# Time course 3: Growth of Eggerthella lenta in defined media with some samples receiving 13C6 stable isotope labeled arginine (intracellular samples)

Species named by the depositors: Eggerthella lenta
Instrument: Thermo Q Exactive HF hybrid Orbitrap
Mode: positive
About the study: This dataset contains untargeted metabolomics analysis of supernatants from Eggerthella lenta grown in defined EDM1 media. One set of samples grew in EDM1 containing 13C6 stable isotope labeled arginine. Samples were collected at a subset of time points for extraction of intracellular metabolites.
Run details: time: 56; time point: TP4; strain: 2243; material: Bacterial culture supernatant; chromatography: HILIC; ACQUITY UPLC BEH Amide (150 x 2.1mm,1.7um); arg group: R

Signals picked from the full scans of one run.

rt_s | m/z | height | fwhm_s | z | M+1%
138 | 208.1810 | 2.1e5 | 147 | - | -
138 | 538.7234 | 1.1e5 | 15 | - | -
138 | 198.1962 | 7.9e4 | 4 | - | -
138 | 435.8201 | 7.7e4 | 21 | - | -
138 | 234.1153 | 6.0e4 | 60 | - | -
138 | 196.1873 | 5.2e4 | 11 | - | -
139 | 198.1769 | 2.6e5 | 5 | - | -
139 | 112.9560 | 1.7e5 | 40 | - | -
139 | 214.1192 | 8.5e4 | 8 | - | -
139 | 110.0966 | 7.2e4 | 12 | - | -
139 | 139.9957 | 5.6e4 | 26 | - | -
139 | 233.1219 | 5.2e4 | 20 | - | -
139 | 84.0446 | 4.8e4 | 12 | - | -
139 | 214.0344 | 2.4e5 | 4 | - | -
139 | 99.0138 | 8.2e4 | 15 | - | -
140 | 430.3898 | 3.1e5 | 4 | 1 | 26
140 | 184.9895 | 1.0e5 | 11 | - | -
140 | 299.3061 | 6.3e4 | 18 | - | -
140 | 432.8232 | 4.8e4 | 13 | - | -
140 | 184.1813 | 4.6e4 | 12 | - | -
140 | 137.9986 | 3.9e4 | 14 | - | -
141 | 353.9112 | 3.5e5 | 5 | 1 | 11
141 | 214.1447 | 2.6e5 | 7 | - | -
141 | 312.8845 | 2.3e5 | 5 | - | -
141 | 141.9525 | 2.2e5 | 20 | - | -
141 | 182.9765 | 2.0e5 | 23 | - | -
141 | 196.2060 | 8.4e4 | 8 | - | -
141 | 99.9694 | 6.3e4 | 10 | - | -
141 | 309.8956 | 5.5e4 | 29 | - | -
141 | 351.9158 | 5.0e4 | 5 | - | -
141 | 212.1650 | 4.7e4 | 27 | - | -
141 | 434.8219 | 4.6e4 | 12 | - | -
141 | 313.3216 | 1.4e5 | 4 | - | -
141 | 113.0347 | 1.0e5 | 4 | - | -
141 | 151.1233 | 5.3e4 | 14 | - | -
141 | 330.8949 | 5.0e4 | 4 | - | -
141 | 223.0544 | 4.7e4 | 20 | - | -
141 | 237.2325 | 4.5e4 | 11 | - | -
142 | 214.0633 | 1.3e5 | 8 | - | -
142 | 214.1257 | 6.5e4 | 4 | - | -
142 | 458.8148 | 4.0e4 | 5 | - | -
142 | 151.0967 | 5.3e4 | 46 | - | -
142 | 179.0643 | 4.0e4 | 8 | - | -
144 | 214.1330 | 6.9e4 | 14 | - | -
144 | 214.0493 | 6.7e4 | 13 | - | -
144 | 176.9599 | 4.0e4 | 16 | - | -
144 | 214.0315 | 3.1e5 | 8 | - | -
144 | 316.2121 | 2.5e5 | 4 | 1 | 18
144 | 214.0603 | 1.0e5 | 4 | - | -
144 | 190.0897 | 9.9e4 | 30 | - | -
144 | 196.1208 | 7.7e4 | 11 | - | -
144 | 182.9408 | 7.0e4 | 11 | - | -
144 | 99.0554 | 5.6e4 | 33 | - | -
144 | 213.9751 | 5.1e4 | 20 | - | -
144 | 123.0999 | 4.7e4 | 16 | - | -
144 | 198.1344 | 3.9e4 | 42 | - | -
145 | 92.0370 | 5.4e5 | 4 | - | -
145 | 182.1177 | 4.6e4 | 13 | - | -
146 | 214.0414 | 4.5e4 | 4 | - | -
146 | 135.1018 | 4.3e4 | 13 | - | -
146 | 214.1193 | 1.0e5 | 4 | - | -
146 | 214.0563 | 8.6e4 | 11 | - | -
146 | 180.1383 | 5.8e4 | 20 | - | -
147 | 138.0916 | 3.0e5 | 8 | - | -
147 | 155.1545 | 1.2e5 | 5 | - | -
147 | 183.9843 | 8.8e4 | 7 | - | -
147 | 330.3372 | 6.2e4 | 4 | - | -
147 | 198.1743 | 5.2e4 | 7 | - | -
147 | 337.1215 | 4.8e4 | 20 | - | -
147 | 98.0137 | 4.2e4 | 6 | - | -
147 | 136.1124 | 4.1e4 | 8 | - | -
148 | 270.3161 | 2.5e5 | 4 | 1 | 22
148 | 196.1799 | 1.9e5 | 11 | - | -
148 | 141.9903 | 7.4e4 | 28 | - | -
148 | 183.0311 | 5.7e4 | 9 | - | -
148 | 80.0496 | 4.6e4 | 19 | - | -
148 | 168.9199 | 4.4e4 | 11 | - | -
148 | 214.1123 | 1.9e5 | 12 | - | -
148 | 131.9620 | 1.7e5 | 51 | - | -
148 | 271.2747 | 1.6e5 | 11 | - | -
148 | 182.9776 | 1.6e5 | 10 | - | -
148 | 144.9890 | 1.0e5 | 54 | - | -
148 | 99.9691 | 5.4e4 | 10 | - | -
148 | 76.0700 | 4.0e4 | 5 | - | -
148 | 272.9030 | 4.0e4 | 3 | - | -
149 | 184.2063 | 1.3e5 | 6 | - | -
149 | 212.2014 | 4.8e4 | 4 | - | -
149 | 176.1439 | 4.1e4 | 26 | - | -
149 | 146.0966 | 4.1e4 | 24 | - | -
149 | 404.3012 | 3.9e4 | 5 | - | -
150 | 285.2904 | 1.7e5 | 5 | - | -
150 | 244.8670 | 5.5e4 | 56 | - | -
150 | 193.1056 | 3.8e4 | 8 | - | -
151 | 316.3214 | 1.6e5 | 5 | 1 | 29
151 | 183.0015 | 4.1e4 | 13 | - | -
151 | 215.1042 | 8.0e4 | 3 | - | -
151 | 404.8167 | 4.3e4 | 15 | - | -
153 | 141.9997 | 5.3e4 | 8 | - | -
153 | 214.1473 | 2.6e5 | 13 | - | -
153 | 196.1798 | 1.9e5 | 13 | - | -
